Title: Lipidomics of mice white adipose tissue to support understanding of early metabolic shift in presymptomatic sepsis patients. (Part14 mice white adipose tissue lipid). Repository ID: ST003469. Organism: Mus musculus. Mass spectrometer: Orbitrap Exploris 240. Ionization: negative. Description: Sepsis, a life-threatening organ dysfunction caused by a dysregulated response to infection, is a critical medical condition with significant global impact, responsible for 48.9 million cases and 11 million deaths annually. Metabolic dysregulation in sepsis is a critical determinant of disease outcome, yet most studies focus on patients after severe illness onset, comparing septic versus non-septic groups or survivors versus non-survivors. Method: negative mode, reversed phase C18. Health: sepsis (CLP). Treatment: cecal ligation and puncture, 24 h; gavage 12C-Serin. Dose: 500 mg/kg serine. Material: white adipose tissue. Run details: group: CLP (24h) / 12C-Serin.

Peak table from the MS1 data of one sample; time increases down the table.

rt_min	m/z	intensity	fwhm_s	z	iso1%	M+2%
3.47	696.149	2.7e5	3	-	-	-
3.47	373.045	2.6e5	5	-	-	-
3.47	684.135	2.4e5	4	1	65	-
3.47	1115.211	2.4e5	3	-	-	-
3.47	929.981	1.7e5	3	-	-	-
3.47	838.056	1.7e5	6	-	-	-
3.47	1313.162	1.4e5	3	-	-	-
3.48	759.004	7.0e5	4	1	72	82
3.48	769.033	4.7e5	4	1	72	43
3.48	639.127	4.5e5	4	1	52	-
3.48	641.105	3.9e5	4	1	28	-
3.48	814.013	3.6e5	4	-	-	-
3.48	717.104	3.6e5	3	-	-	-
3.48	701.027	3.6e5	4	-	-	-
3.48	815.013	3.3e5	4	1	70	-
3.48	771.109	3.2e5	5	1	52	-
3.48	449.043	3.1e5	3	-	-	-
3.48	743.139	3.0e5	3	-	-	-
3.48	1314.162	2.8e5	3	-	-	-
3.48	703.024	2.8e5	4	-	-	-
3.48	824.041	2.7e5	5	1	75	52
3.48	700.019	2.6e5	3	-	-	-
3.48	744.139	2.5e5	3	-	-	-
3.48	806.037	2.5e5	3	1	58	55
3.48	795.089	2.5e5	4	1	59	-
3.48	773.972	2.5e5	5	1	63	64
3.48	670.116	2.3e5	4	-	-	-
3.48	762.077	2.1e5	5	1	73	-
3.48	721.964	2.0e5	5	-	-	-
3.48	697.150	1.9e5	2	-	-	-
3.48	675.097	1.8e5	4	-	-	-
3.48	956.261	1.6e5	5	1	92	103
3.48	966.288	1.5e5	5	-	-	-
3.48	201.071	1.5e5	5	-	-	-
3.48	777.083	1.4e5	5	-	-	-
3.48	741.154	1.4e5	7	-	-	-
3.49	699.106	2.5e5	5	1	54	90
3.49	596.101	2.3e5	3	-	-	-
3.49	729.995	2.1e5	5	-	-	-
3.49	719.965	1.9e5	4	-	-	-
3.52	804.012	1.6e5	3	1	62	-
3.53	430.090	1.4e5	3	-	-	-
3.54	741.063	1.2e6	3	1	61	51
3.54	785.092	1.1e6	4	1	64	53
3.54	707.076	9.6e5	4	1	62	78
3.54	795.964	7.7e5	4	1	60	106
3.54	770.016	5.9e5	3	1	60	47
3.54	717.105	3.6e5	4	1	67	43
3.54	734.095	2.7e5	3	1	61	47
3.54	807.991	1.6e5	3	1	45	-
3.56	910.003	1.5e5	4	1	70	101
3.57	219.845	5.8e5	14	-	-	-
3.57	341.049	2.2e5	14	-	-	-
3.57	261.892	1.8e5	25	-	-	-
3.57	489.111	1.6e5	3	1	51	-
3.57	706.024	1.4e5	4	1	41	30
3.59	700.002	1.2e6	3	1	53	68
3.59	693.969	4.4e5	3	1	41	23
3.59	710.031	3.6e5	4	1	58	39
3.59	714.055	3.2e5	4	1	59	60
3.59	681.942	2.7e5	3	1	41	49
3.59	679.945	1.9e5	3	1	44	-
3.59	703.993	1.8e5	3	-	-	-
3.59	653.081	1.6e5	3	-	-	-
3.59	255.822	1.5e5	14	-	-	-
3.59	695.129	1.5e5	3	1	71	43
3.60	744.049	4.2e5	6	1	60	-
3.60	736.018	2.6e5	8	-	-	-
3.61	502.137	1.6e5	13	-	-	-
3.63	621.111	1.0e6	4	1	48	30
3.63	630.007	8.2e5	4	1	45	88
3.63	640.036	8.0e5	4	1	48	59
3.63	650.064	2.1e5	4	1	48	36
3.63	219.892	1.6e5	13	-	-	-
3.63	621.975	1.5e5	4	-	-	-
3.64	634.002	2.3e5	4	1	38	17
3.64	209.834	1.7e5	25	-	-	-
3.64	221.889	1.4e5	13	-	-	-
3.66	804.013	1.9e5	5	1	64	88
3.67	215.868	3.4e5	13	-	-	-
3.68	207.837	5.0e5	14	-	-	-
3.68	205.840	4.8e5	13	-	-	-
3.68	303.939	1.4e5	13	-	-	-
3.70	229.874	1.5e5	13	-	-	-
3.72	746.048	2.6e5	3	-	-	-
3.72	754.076	2.2e5	3	-	-	-
3.73	846.011	9.9e5	11	-	-	-
3.73	868.049	6.4e5	9	1	66	-
3.73	833.041	5.5e5	10	-	-	-
3.73	806.044	3.7e5	10	-	-	-
3.73	886.054	2.1e5	10	-	-	-
3.74	831.094	8.6e5	8	1	53	-
3.74	823.062	8.2e5	10	-	-	-
3.74	521.081	5.2e5	5	1	45	-
3.75	896.081	5.7e5	6	1	66	40
3.75	784.097	5.7e5	4	1	47	-
3.75	878.076	4.9e5	6	-	-	-
3.75	832.044	4.3e5	10	-	-	-
3.75	841.173	3.8e5	5	-	-	-
3.75	821.113	2.9e5	3	-	-	-
3.75	1419.268	2.7e5	6	-	-	-
3.75	774.143	2.3e5	6	-	-	-
3.75	612.132	2.3e5	4	-	-	-
3.76	225.025	1.3e6	4	-	-	-
3.76	746.167	1.2e6	5	1	57	40
3.76	507.121	6.5e5	4	1	48	-
3.76	709.169	6.4e5	4	1	54	40
3.76	731.066	4.6e5	4	-	-	-
3.76	773.185	4.1e5	4	-	-	-
3.76	431.104	4.1e5	3	-	-	-
3.76	317.072	3.6e5	4	-	-	-
3.76	813.101	3.5e5	4	-	-	-
3.76	880.075	3.3e5	6	-	-	-
3.76	849.123	3.3e5	7	-	-	-
3.76	841.071	2.8e5	9	-	-	-
3.76	227.495	2.3e5	5	-	-	-
3.76	844.148	2.2e5	8	-	-	-
3.77	203.074	8.3e5	4	-	-	-
3.77	754.178	7.0e5	4	-	-	-
3.77	433.102	5.4e5	4	-	-	-
3.77	773.068	5.1e5	5	1	58	-
3.77	783.096	4.8e5	4	-	-	-
3.77	763.157	4.8e5	4	1	76	86
3.77	201.071	4.5e5	4	-	-	-
3.77	834.042	3.8e5	9	-	-	-
3.77	812.101	3.5e5	4	-	-	-
3.77	867.128	3.1e5	10	1	76	-
3.77	850.124	2.8e5	6	-	-	-
3.77	771.147	2.7e5	6	-	-	-
3.77	825.061	2.5e5	7	-	-	-
3.78	357.014	1.0e6	5	1	35	-
3.78	1427.255	3.3e5	5	-	-	-
3.78	814.101	3.3e5	5	-	-	-
3.78	879.077	3.3e5	6	-	-	-
3.78	797.164	3.1e5	6	-	-	-
3.78	655.159	2.9e5	9	-	-	-
3.78	746.123	2.4e5	4	-	-	-
3.78	888.051	2.3e5	8	-	-	-
3.79	445.084	5.9e5	5	1	40	40
3.79	870.047	5.3e5	8	1	68	38
3.79	773.142	2.8e5	7	-	-	-
3.79	566.110	2.1e5	3	-	-	-
3.79	826.100	2.0e5	8	-	-	-
3.80	669.120	1.2e6	3	1	65	46
3.80	645.130	6.1e5	3	1	59	86
3.80	824.060	3.9e5	9	-	-	-
3.80	443.247	3.6e5	3	1	33	-
3.80	807.044	3.1e5	5	-	-	-
3.80	565.109	2.5e5	3	-	-	-
3.81	831.044	4.8e5	11	-	-	-
3.81	1348.243	4.7e5	4	1	65	-
3.81	816.072	3.9e5	10	1	65	-
3.81	1346.243	3.2e5	3	1	102	-
3.81	835.043	2.2e5	7	1	59	41
3.81	843.147	2.0e5	5	-	-	-
3.82	725.121	1.3e6	4	1	60	48
3.82	754.076	1.1e6	5	1	63	40
3.82	736.016	9.0e5	3	1	54	47
3.82	734.018	8.2e5	3	1	58	-
3.82	848.008	6.7e5	10	1	54	37
3.82	847.011	6.2e5	11	-	-	-
3.82	815.031	3.4e5	10	-	-	-
3.82	715.125	2.3e5	4	-	-	-
3.82	1385.216	1.7e5	3	-	-	-
3.84	844.014	7.0e5	12	1	74	-
3.84	578.141	2.4e5	6	-	-	-
3.84	568.112	2.3e5	5	-	-	-
3.84	570.109	1.6e5	6	1	41	-
3.89	341.049	2.0e5	13	-	-	-
3.90	721.129	4.4e5	3	1	66	82
3.90	748.146	2.6e5	4	-	-	-
3.90	749.147	2.3e5	4	-	-	-
3.90	750.146	1.9e5	4	1	27	-
3.90	505.051	1.4e5	5	1	54	-
3.91	795.982	2.3e5	5	1	56	42
3.91	793.985	1.9e5	7	1	62	-
3.92	804.013	2.9e5	6	1	57	61
3.93	221.025	2.4e5	38	-	-	-
3.95	210.950	3.7e5	14	-	-	-
3.95	493.242	2.6e5	13	-	-	-
3.97	831.094	4.9e5	5	1	66	49
3.97	841.987	4.2e5	3	1	50	33
3.97	783.113	4.1e5	5	1	53	39
3.97	850.017	3.6e5	4	1	63	60
3.97	839.990	3.6e5	4	1	63	-
3.97	261.892	2.0e5	11	-	-	-
3.97	502.137	1.5e5	13	1	41	73
3.98	256.955	3.6e5	56	-	-	-
3.98	299.002	1.9e5	13	-	-	-
4.00	570.153	7.0e5	4	1	33	101
4.00	590.210	2.5e5	5	1	34	32
4.01	580.181	7.5e5	5	1	37	71
4.01	574.147	2.3e5	4	1	38	-
4.02	797.126	1.4e5	5	-	-	-
4.04	519.103	6.3e5	5	1	55	26
4.04	743.138	4.3e5	5	-	-	-
4.04	221.889	3.8e5	7	-	-	-
4.04	235.926	3.8e5	57	-	-	-
4.04	745.138	2.7e5	5	1	50	38
4.04	447.064	2.6e5	4	1	46	-
4.04	495.221	1.8e5	5	-	-	-
4.04	464.163	1.4e5	4	-	-	-
4.06	202.079	1.1e6	5	1	15	-
4.06	667.141	9.8e5	5	1	60	38
4.06	454.134	7.9e5	4	1	22	57
4.06	448.099	7.6e5	5	1	20	-
4.06	849.110	5.0e5	3	1	76	60
4.06	821.116	4.5e5	5	-	-	-
4.06	203.087	4.5e5	4	-	-	-
4.06	822.116	4.3e5	4	1	78	48
4.06	249.978	3.9e5	26	-	-	-
4.06	744.138	3.3e5	5	-	-	-
4.06	468.186	3.2e5	3	-	-	-
4.06	383.189	3.1e5	5	-	-	-
4.06	402.163	2.8e5	4	1	33	23
4.06	229.920	2.6e5	35	-	-	-
4.06	421.226	2.4e5	4	1	35	-
4.06	504.116	2.3e5	5	1	30	75
4.06	373.045	2.2e5	8	1	31	-
4.06	507.121	2.0e5	10	-	-	-
4.06	283.264	2.0e5	3	-	-	-
4.06	445.238	1.7e5	5	-	-	-
4.06	489.829	1.4e5	24	-	-	-
4.06	474.192	1.4e5	5	-	-	-
4.06	203.074	1.4e5	6	-	-	-
4.06	713.146	1.4e5	4	1	42	-
4.07	685.151	1.1e6	5	1	66	49
4.07	412.192	3.8e5	5	1	27	-
4.07	470.183	1.7e5	3	-	-	-
4.07	231.917	1.6e5	35	-	-	-
4.07	384.196	1.6e5	5	1	37	-
4.07	711.148	1.4e5	5	-	-	-
4.08	784.068	1.1e6	7	1	65	49
4.08	748.146	8.8e5	6	1	65	53
4.08	219.892	3.6e5	7	-	-	-
4.08	365.884	1.6e5	43	-	-	-
4.09	774.039	7.7e5	7	1	71	80
4.09	732.156	5.0e5	5	-	-	-
4.09	755.114	4.3e5	7	1	70	45
4.09	733.153	4.1e5	4	1	39	-
4.09	645.131	2.1e5	9	1	61	71
4.09	239.949	2.0e5	36	-	-	-
4.10	947.182	1.4e5	5	1	92	70
4.11	922.077	2.4e5	5	1	86	106
4.12	225.897	1.9e5	55	-	-	-
4.13	828.095	1.2e6	5	1	68	51
4.13	808.035	1.0e6	6	1	72	108
4.13	431.032	9.3e5	4	1	36	23
4.13	521.082	6.7e5	4	1	47	38
4.13	510.197	6.7e5	4	1	26	59
4.13	470.121	6.1e5	4	1	25	91
4.13	593.122	5.7e5	4	1	40	-
4.13	546.174	5.5e5	5	1	30	99
4.13	719.149	4.8e5	4	1	56	-
4.13	461.116	3.5e5	10	1	43	31
4.13	445.085	2.9e5	10	1	43	22
4.13	298.046	2.9e5	4	-	-	-
4.13	224.027	2.7e5	5	-	-	-
4.13	371.066	2.6e5	5	1	30	30
4.13	669.118	2.4e5	5	1	69	40
4.13	225.025	1.9e5	5	-	-	-
4.13	299.043	1.7e5	4	-	-	-
4.13	550.167	1.6e5	5	-	-	-
4.13	868.047	1.6e5	5	1	56	66
4.13	1082.346	1.6e5	3	1	107	102
4.13	474.115	1.5e5	4	-	-	-
4.13	816.075	1.5e5	7	1	79	-
4.14	812.031	6.0e5	6	1	46	-
4.14	731.177	2.0e5	7	-	-	-
4.15	745.117	1.1e6	4	1	62	54
4.15	655.068	3.4e5	4	1	61	49
4.16	844.035	2.6e5	4	1	66	53
4.16	667.195	2.3e5	4	1	63	46
4.16	859.110	2.3e5	5	1	81	56
4.16	781.092	1.7e5	4	1	59	80
4.18	768.109	9.2e5	4	1	55	35
4.18	1292.263	3.2e5	3	1	72	55
4.18	711.161	3.2e5	4	1	63	55
4.18	772.134	2.5e5	5	1	62	75
4.18	1290.262	2.5e5	3	1	101	-
4.18	754.040	2.4e5	5	-	-	-
4.18	756.082	2.3e5	5	1	45	-
4.18	834.004	2.1e5	5	1	77	95
4.18	798.034	1.8e5	5	1	62	84
4.18	1301.293	1.5e5	3	1	94	68
4.18	782.161	1.5e5	4	1	78	48
4.19	740.021	1.1e6	4	1	48	46
4.19	738.022	7.8e5	5	1	53	-
4.19	771.058	1.9e5	4	1	40	78
4.20	744.048	6.7e5	6	1	62	82
4.21	803.103	4.0e5	5	1	78	-
4.21	734.018	3.8e5	7	1	57	99
4.27	818.066	1.3e6	5	1	65	75
4.27	810.035	1.3e6	5	1	54	-
4.27	799.141	1.1e6	5	-	-	-
4.27	808.037	1.1e6	5	1	69	-
4.27	801.141	5.5e5	5	-	-	-
4.27	828.095	4.0e5	5	1	64	-
4.27	846.010	1.7e5	4	1	59	73
4.27	814.034	1.6e5	6	-	-	-
4.27	719.149	1.4e5	5	1	54	69
4.29	303.939	1.6e5	15	-	-	-
4.32	834.005	5.8e5	5	1	62	81
4.32	815.081	2.9e5	5	1	70	57
4.32	844.036	2.7e5	4	1	73	55
4.37	849.111	2.7e5	4	1	85	61
4.37	878.138	2.6e5	10	-	-	-
4.37	732.067	2.0e5	4	1	71	43
4.38	791.143	3.7e5	7	-	-	-
4.38	930.059	3.4e5	7	1	58	65
4.38	731.066	2.2e5	5	-	-	-
4.38	973.968	1.8e5	3	1	64	-
4.40	938.090	4.0e5	6	1	76	92
4.40	912.015	2.5e5	7	1	71	-
4.40	975.967	2.3e5	5	1	72	66
4.41	907.112	9.9e5	7	1	54	-
4.41	903.980	9.9e5	7	1	80	-
4.41	934.066	3.7e5	6	1	78	-
4.41	869.009	2.1e5	7	-	-	-
4.41	879.115	2.0e5	3	1	53	27
4.42	789.144	6.3e5	7	1	62	-
4.42	798.128	4.8e5	8	-	-	-
4.42	461.116	2.8e5	9	1	45	26
4.42	871.008	2.4e5	6	1	57	-
4.42	781.114	2.0e5	5	-	-	-
4.43	799.137	7.1e5	12	-	-	-
4.43	886.013	4.6e5	11	1	72	-
4.43	828.095	3.9e5	9	-	-	-
4.43	801.138	3.5e5	12	1	57	-
4.43	792.142	1.7e5	8	-	-	-
4.43	653.088	1.7e5	5	1	64	-
4.43	779.116	1.5e5	7	-	-	-
4.44	875.143	9.8e5	9	1	67	50
4.44	819.067	6.7e5	10	-	-	-
4.44	888.011	5.3e5	11	1	65	54
4.44	203.087	4.4e5	10	-	-	-
4.44	203.074	2.1e5	5	-	-	-
4.44	830.094	2.1e5	10	-	-	-
4.44	813.033	2.0e5	7	-	-	-
4.44	719.148	1.7e5	5	1	65	96
4.45	797.126	7.2e5	9	-	-	-
4.45	824.145	3.5e5	9	1	69	63
4.45	297.047	3.1e5	7	-	-	-
4.45	717.104	2.7e5	7	1	54	69
4.45	371.066	2.4e5	5	-	-	-
4.45	738.009	1.6e5	7	-	-	-
4.46	1189.250	9.1e5	3	1	57	42
4.46	824.004	8.4e5	5	1	61	85
4.46	780.045	8.0e5	5	1	48	47
4.46	1187.251	7.0e5	3	1	107	-
4.46	1098.201	6.2e5	3	1	108	70
4.46	1097.200	5.1e5	3	-	-	-
4.46	813.975	4.9e5	5	1	59	107
4.46	834.033	4.5e5	5	1	74	49
4.46	683.135	4.2e5	5	1	70	45
4.46	720.992	3.4e5	5	1	38	29
4.46	718.994	2.7e5	5	1	59	-
4.46	746.025	2.3e5	5	1	70	79
4.46	521.082	2.1e5	5	1	45	-
4.46	567.088	2.0e5	4	-	-	-
4.46	776.972	2.0e5	5	-	-	-
4.47	639.128	9.8e5	5	1	56	40
4.47	593.122	9.0e5	5	1	54	36
4.47	798.098	6.9e5	4	1	58	55
4.47	786.998	4.4e5	5	1	51	53
4.47	761.997	4.3e5	6	1	71	-
4.47	772.026	4.2e5	5	1	54	-
4.47	769.148	3.8e5	5	1	61	54
4.47	778.050	3.6e5	6	-	-	-
4.47	722.050	3.5e5	4	-	-	-
4.47	779.047	3.4e5	5	-	-	-
4.47	1324.142	2.9e5	3	1	71	62
4.47	723.051	2.8e5	5	1	63	31
4.47	729.025	2.7e5	5	1	50	78
4.47	1026.162	2.4e5	4	1	94	-
4.47	1025.162	2.3e5	3	-	-	-
4.47	1332.173	2.2e5	4	1	114	-
4.47	739.010	2.1e5	5	-	-	-
4.47	739.052	2.0e5	4	1	57	-
4.47	1323.146	2.0e5	4	-	-	-
4.47	789.998	2.0e5	5	1	75	-
4.47	778.967	1.9e5	6	-	-	-
4.47	801.046	1.8e5	5	-	-	-
4.47	751.967	1.5e5	5	-	-	-
4.47	737.011	1.5e5	5	-	-	-
4.48	714.054	4.8e5	5	1	66	59
4.48	954.123	4.5e5	4	1	78	49
4.48	771.107	1.7e5	5	1	54	49
4.48	805.075	1.6e5	3	-	-	-
4.48	868.048	1.6e5	7	-	-	-
4.48	802.049	1.4e5	4	1	69	-
4.49	953.122	4.3e5	5	-	-	-
4.49	708.021	2.2e5	5	1	41	-
4.50	695.130	6.4e5	5	1	60	36
4.50	704.026	5.5e5	5	1	53	99
4.50	693.997	1.4e5	5	1	54	101
4.53	564.344	2.3e5	5	1	45	-
4.59	789.144	3.1e5	4	1	60	43
4.59	519.103	2.4e5	7	1	44	29
4.60	257.819	1.5e5	15	-	-	-
